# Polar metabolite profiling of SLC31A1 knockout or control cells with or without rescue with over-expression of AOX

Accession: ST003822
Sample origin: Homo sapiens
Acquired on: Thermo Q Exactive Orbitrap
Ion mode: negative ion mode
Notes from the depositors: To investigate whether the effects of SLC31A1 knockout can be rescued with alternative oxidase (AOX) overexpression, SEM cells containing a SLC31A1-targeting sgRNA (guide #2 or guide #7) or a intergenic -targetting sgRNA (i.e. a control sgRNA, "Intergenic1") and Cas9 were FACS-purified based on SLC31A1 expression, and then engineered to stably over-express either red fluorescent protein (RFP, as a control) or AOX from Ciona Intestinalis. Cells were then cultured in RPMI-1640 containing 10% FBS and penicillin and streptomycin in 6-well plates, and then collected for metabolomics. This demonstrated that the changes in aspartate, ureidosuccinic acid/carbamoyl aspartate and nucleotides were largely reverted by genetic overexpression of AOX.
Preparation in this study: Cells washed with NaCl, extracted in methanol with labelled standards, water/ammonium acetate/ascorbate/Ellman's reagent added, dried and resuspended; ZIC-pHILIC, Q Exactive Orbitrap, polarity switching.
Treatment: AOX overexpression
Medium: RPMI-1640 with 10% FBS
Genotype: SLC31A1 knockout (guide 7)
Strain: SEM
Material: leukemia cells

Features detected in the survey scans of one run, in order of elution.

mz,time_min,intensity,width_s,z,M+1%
292.965,5.55,9.9e5,19,-,-
126.968,5.55,9.3e5,18,-,-
159.030,5.55,8.8e5,16,-,-
205.974,5.55,8.3e5,9,-,-
594.979,5.55,6.3e5,7,-,-
88.107,5.55,5.5e5,7,-,-
200.013,5.55,5.4e5,15,-,-
156.001,5.58,8.6e5,25,-,-
189.992,5.58,8.5e5,6,-,-
394.745,5.58,8.1e5,6,-,-
117.019,5.58,4.2e5,7,-,-
338.958,5.60,4.1e5,10,-,-
258.097,5.60,1.5e6,7,-,-
121.030,5.60,8.8e5,13,-,-
122.025,5.60,6.6e5,41,-,-
222.982,5.63,8.8e5,21,-,-
246.023,5.63,5.8e5,28,-,-
212.018,5.65,8.2e5,7,-,-
261.062,5.65,6.0e5,9,-,-
78.906,5.68,4.1e5,12,-,-
395.168,5.70,1.5e6,9,-,-
217.021,5.70,8.3e5,7,-,-
302.016,5.70,3.8e5,6,-,-
759.975,5.73,1.2e6,7,-,-
123.994,5.73,1.1e6,9,-,-
87.997,5.73,1.1e6,9,-,-
395.757,5.73,3.6e5,4,-,-
138.942,5.73,3.5e5,6,-,-
310.979,5.73,3.1e5,3,-,-
394.883,5.74,7.0e5,6,-,-
258.088,5.75,1.2e6,7,-,-
175.486,5.75,1.1e6,9,-,-
395.995,5.75,9.7e5,15,-,-
261.974,5.75,9.3e5,6,-,-
202.987,5.75,5.7e5,13,-,-
130.023,5.75,5.5e5,6,-,-
197.481,5.75,5.2e5,6,-,-
85.030,5.77,7.9e5,35,-,-
273.006,5.77,4.9e5,6,-,-
395.051,5.79,1.1e6,18,-,-
395.914,5.79,7.0e5,67,-,-
147.030,5.80,1.5e6,41,-,-
258.977,5.80,1.5e6,10,-,-
227.011,5.80,4.2e5,6,-,-
263.973,5.80,2.4e5,4,-,-
145.014,5.82,1.0e6,35,-,-
154.003,5.82,8.3e5,13,-,-
102.020,5.82,8.0e5,35,-,-
87.996,5.82,7.8e5,7,-,-
586.993,5.85,1.3e6,41,-,-
395.181,5.85,1.2e6,18,-,-
307.004,5.85,1.1e6,6,-,-
106.996,5.85,1.0e6,4,-,-
212.018,5.85,5.2e5,9,-,-
307.130,5.85,4.3e5,19,-,-
88.107,5.85,4.3e5,18,-,-
286.920,5.85,3.4e5,9,-,-
112.988,5.87,1.6e6,22,-,-
258.095,5.87,1.1e6,15,-,-
217.021,5.87,6.5e5,19,-,-
87.009,5.87,5.3e5,10,-,-
83.014,5.87,5.3e5,9,-,-
90.028,5.90,6.1e5,7,-,-
201.021,5.90,5.6e5,15,-,-
258.018,5.92,5.8e5,12,-,-
71.014,5.92,5.4e5,13,-,-
135.030,5.92,3.6e5,18,-,-
115.004,5.92,2.9e5,7,-,-
229.962,5.94,2.3e5,13,-,-
152.985,5.95,1.0e6,6,-,-
106.996,5.95,1.0e6,15,-,-
87.997,5.95,7.5e5,18,-,-
241.974,5.95,4.0e5,6,-,-
587.996,5.95,3.8e5,21,-,-
307.004,5.97,8.5e5,7,-,-
759.975,5.97,7.8e5,32,1,71
94.996,5.97,7.3e5,7,-,-
108.004,5.97,5.2e5,28,-,-
306.845,5.97,4.2e5,5,-,-
229.999,5.97,2.9e5,6,-,-
143.108,5.97,2.8e5,7,-,-
154.996,6.00,8.1e5,10,-,-
123.009,6.00,3.6e5,16,-,-
88.106,6.00,2.9e5,9,-,-
174.002,6.02,5.5e5,6,-,-
261.062,6.02,3.9e5,9,-,-
203.083,6.02,3.4e5,13,-,-
618.960,6.02,3.3e5,24,-,-
135.057,6.02,2.8e5,6,-,-
323.062,6.02,2.6e5,13,-,-
395.174,6.04,1.3e6,8,-,-
394.747,6.04,8.9e5,3,-,-
286.920,6.04,3.3e5,13,-,-
258.092,6.04,9.7e5,8,-,-
335.017,6.04,6.5e5,6,-,-
152.985,6.04,5.6e5,9,-,-
396.937,6.04,3.7e5,11,-,-
154.048,6.04,3.5e5,21,-,-
273.999,6.04,2.7e5,6,-,-
257.880,6.06,1.8e5,7,-,-
90.028,6.07,6.5e5,18,-,-
230.995,6.07,3.0e5,7,-,-
415.011,6.07,2.2e5,7,-,-
395.051,6.09,5.6e5,13,-,-
394.774,6.09,4.9e5,7,-,-
258.000,6.09,8.0e5,7,-,-
185.965,6.09,3.3e5,9,-,-
117.019,6.09,2.4e5,9,-,-
429.937,6.11,3.8e5,16,-,-
395.066,6.11,3.7e5,9,-,-
228.951,6.12,6.6e5,24,-,-
121.051,6.12,3.9e5,7,-,-
795.943,6.12,2.7e5,7,-,-
116.035,6.12,2.3e5,10,-,-
338.958,6.14,7.7e5,14,-,-
822.915,6.14,6.1e5,25,-,-
177.979,6.14,3.5e5,7,-,-
379.979,6.14,2.5e5,16,-,-
126.968,6.17,8.2e5,24,-,-
222.982,6.17,5.1e5,14,-,-
458.909,6.17,4.4e5,15,-,-
154.058,6.17,4.2e5,18,-,-
137.036,6.17,3.9e5,10,-,-
232.986,6.17,3.5e5,6,-,-
149.998,6.17,3.0e5,9,-,-
141.019,6.17,2.5e5,10,-,-
106.996,6.19,6.2e5,6,-,-
154.996,6.19,5.8e5,6,-,-
283.264,6.19,2.4e5,13,-,-
335.017,6.21,1.8e5,5,-,-
795.942,6.22,2.7e5,6,-,-
316.040,6.22,2.2e5,9,-,-
353.975,6.22,2.2e5,7,-,-
258.018,6.24,2.6e5,5,-,-
180.988,6.24,3.1e5,6,-,-
378.970,6.24,1.8e5,6,-,-
394.765,6.27,9.1e5,6,-,-
277.995,6.27,4.7e5,6,-,-
123.056,6.27,4.0e5,12,-,-
760.970,6.27,3.3e5,7,-,-
229.961,6.28,1.6e5,9,-,-
288.918,6.29,2.9e5,5,-,-
368.011,6.29,2.7e5,7,-,-
83.014,6.29,2.5e5,6,-,-
813.927,6.31,4.8e5,25,-,-
154.015,6.31,4.3e5,22,-,-
395.167,6.34,1.1e6,13,-,-
87.997,6.34,8.6e5,10,-,-
307.004,6.34,7.5e5,9,-,-
154.996,6.34,6.1e5,7,-,-
395.185,6.34,4.9e5,4,-,-
217.021,6.34,4.3e5,7,-,-
123.986,6.34,3.6e5,13,-,-
88.107,6.34,3.5e5,10,-,-
214.987,6.34,3.4e5,6,-,-
395.051,6.36,8.1e5,16,-,-
174.013,6.36,3.3e5,22,-,-
368.010,6.39,2.4e5,3,-,-
394.882,6.41,9.1e5,6,-,-
152.985,6.41,8.9e5,22,-,-
153.989,6.41,6.4e5,28,-,-
232.993,6.41,4.7e5,16,-,-
163.025,6.41,4.0e5,10,-,-
139.985,6.41,3.7e5,7,-,-
198.002,6.41,3.5e5,15,-,-
395.927,6.43,6.2e5,61,-,-
396.022,6.43,5.2e5,40,-,-
306.843,6.43,2.7e5,12,-,-
395.173,6.44,1.4e6,6,1,18
87.997,6.44,1.1e6,6,-,-
416.947,6.44,1.1e6,4,-,-
258.090,6.44,9.0e5,15,-,-
795.941,6.44,6.4e5,19,-,-
225.997,6.44,5.5e5,4,-,-
87.009,6.44,5.0e5,27,-,-
230.995,6.44,4.3e5,6,-,-
88.107,6.44,4.2e5,7,-,-
232.986,6.44,3.9e5,18,-,-
78.906,6.44,3.8e5,7,-,-
307.128,6.44,3.3e5,21,-,-
229.999,6.44,2.6e5,4,-,-
76.748,6.44,2.3e5,30,-,-
277.992,6.46,9.5e5,38,-,-
215.995,6.46,7.5e5,24,-,-
154.996,6.46,7.0e5,9,-,-
261.974,6.46,5.9e5,9,-,-
108.003,6.46,5.1e5,10,-,-
310.977,6.46,4.0e5,7,-,-
98.994,6.46,2.3e5,37,-,-
306.957,6.48,4.3e5,18,-,-
261.996,6.49,1.1e6,21,-,-
257.874,6.49,6.6e5,12,-,-
175.486,6.49,3.8e5,9,-,-
278.997,6.49,1.8e5,7,-,-
257.959,6.51,9.4e5,9,-,-
306.967,6.51,9.5e5,13,-,-
167.988,6.51,4.5e5,22,-,-
352.982,6.51,3.3e5,10,-,-
395.759,6.51,3.0e5,21,-,-
394.743,6.53,8.5e5,9,-,-
307.015,6.53,4.3e5,27,-,-
112.988,6.54,6.8e5,12,-,-
395.177,6.56,1.6e6,10,-,-
154.996,6.56,8.4e5,7,-,-
94.996,6.59,4.3e5,9,-,-
134.007,6.59,3.8e5,7,-,-
182.010,6.59,3.6e5,7,-,-
88.106,6.59,3.1e5,7,-,-
135.030,6.59,3.0e5,10,-,-
396.909,6.61,3.0e5,6,-,-
257.938,6.61,1.5e5,9,-,-
122.025,6.61,4.8e5,75,-,-
153.946,6.61,2.9e5,33,-,-
306.844,6.61,2.9e5,16,-,-
587.996,6.61,2.8e5,6,-,-
394.760,6.64,1.4e6,19,-,-
152.985,6.64,8.0e5,18,-,-
83.014,6.64,2.0e5,9,-,-
88.107,6.66,3.2e5,7,-,-
167.988,6.66,2.6e5,15,-,-
121.030,6.69,1.1e6,73,-,-
153.992,6.69,7.4e5,12,-,-
112.988,6.69,5.3e5,4,-,-
395.052,6.69,4.2e5,10,-,-
153.989,6.69,3.9e5,13,-,-
123.009,6.69,3.3e5,43,-,-
275.973,6.69,3.2e5,4,-,-
288.917,6.69,2.7e5,10,-,-
154.003,6.71,5.1e5,7,-,-
156.996,6.71,2.8e5,15,-,-
137.105,6.71,2.5e5,33,-,-
283.264,6.71,2.2e5,12,-,-
812.925,6.74,1.5e6,52,-,-
248.974,6.74,3.0e5,7,-,-
88.106,6.74,2.0e5,6,-,-
141.019,6.76,2.1e5,6,-,-
306.957,6.78,1.9e5,7,-,-
568.985,6.78,1.3e5,12,-,-
394.753,6.79,9.0e5,9,-,-
316.040,6.79,2.3e5,21,-,-
280.104,6.79,2.3e5,22,-,-
305.970,6.79,2.3e5,6,-,-
171.103,6.79,2.0e5,7,-,-
226.008,6.79,1.3e5,10,-,-
584.977,6.80,5.0e5,18,-,-
258.089,6.80,1.1e5,10,-,-
759.975,6.81,8.5e5,28,-,-
217.021,6.81,6.1e5,30,-,-
813.927,6.81,5.3e5,19,-,-
234.034,6.84,2.2e5,37,-,-
229.976,6.84,1.4e5,9,-,-
157.087,6.84,1.3e5,9,-,-
261.042,6.84,1.1e5,7,-,-
203.037,6.86,1.4e6,9,-,-
321.002,6.86,1.2e6,21,-,-
335.063,6.86,1.2e6,22,1,18
333.047,6.86,1.2e6,21,1,10
163.061,6.86,9.8e5,18,-,-
247.063,6.86,9.7e5,6,-,-
760.970,6.86,8.1e5,9,-,-
153.992,6.86,7.6e5,4,-,-
287.041,6.86,7.2e5,22,-,-
116.035,6.86,6.7e5,31,-,-
291.053,6.86,6.5e5,4,-,-
151.052,6.86,6.0e5,24,-,-
247.027,6.86,4.5e5,6,-,-
377.073,6.86,3.9e5,19,-,-
108.004,6.86,3.3e5,12,-,-
324.066,6.86,3.1e5,8,-,-
277.009,6.86,3.1e5,27,-,-
246.067,6.86,2.6e5,4,-,-
235.046,6.86,2.5e5,22,-,-
217.053,6.86,2.5e5,9,-,-
74.025,6.86,2.5e5,10,-,-
237.062,6.86,2.1e5,26,-,-
191.039,6.86,2.0e5,16,-,-
378.989,6.86,1.9e5,9,-,-
556.983,6.86,1.7e5,3,-,-
103.040,6.86,1.5e5,24,-,-
271.057,6.86,1.3e5,4,-,-
313.057,6.86,1.2e5,21,-,-
290.057,6.86,1.0e5,4,-,-
379.979,6.88,2.5e5,31,-,-
165.997,6.88,7.4e5,21,-,-
207.051,6.88,5.8e5,25,-,-
90.028,6.88,3.8e5,42,-,-
201.114,6.88,3.7e5,15,-,-
289.056,6.88,2.8e5,23,-,-
124.004,6.88,2.7e5,21,-,-
126.905,6.88,2.5e5,12,-,-
136.041,6.88,2.2e5,55,-,-
229.083,6.88,1.6e5,35,-,-
669.049,6.88,1.6e5,9,-,-
270.042,6.88,1.3e5,18,-,-
301.056,6.88,1.3e5,19,-,-
594.979,6.90,3.4e5,8,-,-
439.046,6.90,1.3e5,11,-,-
523.074,6.90,1.1e5,10,-,-
165.067,6.91,1.0e6,22,-,-
142.015,6.91,1.0e6,22,-,-
153.067,6.91,8.0e5,22,-,-
275.021,6.91,7.4e5,9,-,-
363.038,6.91,6.8e5,12,1,17
318.052,6.91,4.1e5,9,-,-
385.089,6.91,3.1e5,24,-,-
761.973,6.91,2.7e5,7,-,-
361.022,6.91,2.6e5,9,-,-
417.069,6.91,2.5e5,22,-,-
593.959,6.91,2.4e5,6,-,-
141.019,6.91,2.4e5,4,-,-
289.037,6.91,2.3e5,9,-,-
205.036,6.91,2.2e5,21,-,-
139.999,6.91,2.1e5,24,-,-
109.041,6.91,2.0e5,36,-,-
273.062,6.91,1.8e5,20,-,-
152.083,6.91,1.7e5,16,-,-
433.063,6.91,1.6e5,6,-,-
122.007,6.91,1.5e5,22,-,-
151.026,6.91,1.3e5,7,-,-
386.973,6.91,1.0e5,18,-,-
381.970,6.91,8.1e4,9,-,-
274.025,6.93,2.0e5,5,-,-
315.072,6.93,1.5e5,6,-,-
114.056,6.93,1.3e6,6,-,-
390.037,6.93,1.3e6,12,-,-
174.013,6.93,5.2e5,40,-,-
123.056,6.93,4.6e5,25,-,-
71.014,6.93,4.5e5,12,-,-
315.036,6.93,2.4e5,27,-,-
362.043,6.93,2.2e5,13,-,-
183.078,6.93,2.0e5,22,-,-
291.008,6.93,1.8e5,9,-,-
302.052,6.93,1.7e5,59,-,-
313.105,6.93,1.6e5,25,-,-
124.040,6.93,1.5e5,51,-,-
221.067,6.93,1.4e5,4,-,-
121.040,6.93,1.2e5,7,-,-
144.002,6.93,1.0e5,6,-,-
365.180,6.93,9.7e4,6,-,-
447.058,6.93,9.6e4,6,-,-
518.963,6.93,8.7e4,10,-,-
91.249,6.93,7.8e4,6,-,-
334.992,6.93,7.4e4,6,-,-
116.072,6.96,9.4e5,18,-,-
289.029,6.96,8.7e5,22,1,15
120.999,6.96,8.3e5,25,-,-
122.086,6.96,7.9e5,18,-,-
319.068,6.96,4.7e5,24,-,-
245.039,6.96,2.4e5,14,-,-
304.068,6.96,2.0e5,21,-,-
294.994,6.96,1.5e5,18,-,-
319.988,6.96,1.2e5,14,-,-
371.063,6.96,1.1e5,4,-,-
407.064,6.96,8.6e4,6,-,-
322.005,6.98,2.1e5,24,-,-
373.022,6.98,7.4e4,10,-,-
275.997,6.98,4.2e5,18,-,-
555.022,6.98,4.1e5,15,1,24
152.996,6.98,3.2e5,21,-,-
365.015,6.98,2.3e5,15,-,-
116.007,6.98,2.0e5,16,-,-
129.056,6.98,1.7e5,51,-,-
157.087,6.98,1.6e5,16,-,-
143.072,6.98,1.3e5,46,-,-
199.073,6.98,1.2e5,16,-,-
266.060,6.98,1.2e5,18,-,-
91.029,6.98,9.6e4,7,-,-
296.476,6.98,9.0e4,6,-,-
608.978,6.98,7.7e4,10,-,-
299.041,6.98,7.0e4,9,-,-
369.007,7.00,1.0e5,6,-,-
193.024,7.01,2.9e5,27,-,-
278.013,7.01,1.1e5,25,-,-
298.003,7.01,9.6e4,9,-,-
728.994,7.01,9.5e4,7,-,-
329.052,7.01,8.9e4,12,-,-
425.004,7.01,7.9e4,7,-,-
251.078,7.03,1.2e5,31,-,-
503.050,7.03,1.2e5,12,-,-
166.015,7.03,2.5e5,43,-,-
274.057,7.03,2.1e5,26,-,-
201.088,7.03,2.0e5,40,-,-
137.025,7.03,2.0e5,57,-,-
174.041,7.03,1.7e5,12,-,-
171.103,7.03,1.5e5,55,-,-
142.051,7.03,1.3e5,9,-,-
182.046,7.03,9.2e4,9,-,-
216.015,7.03,9.0e4,6,-,-
255.063,7.06,3.0e5,21,-,-
135.057,7.06,2.9e5,57,-,-
108.004,7.06,2.5e5,45,-,-
349.078,7.06,2.3e5,28,-,-
140.036,7.06,1.6e5,54,-,-
111.020,7.06,1.6e5,15,-,-
189.004,7.06,1.3e5,6,-,-
493.064,7.06,1.1e5,19,-,-
407.064,7.06,1.1e5,9,-,-
495.063,7.06,1.1e5,19,-,-
465.070,7.06,9.2e4,16,-,-
477.069,7.06,9.0e4,18,-,-
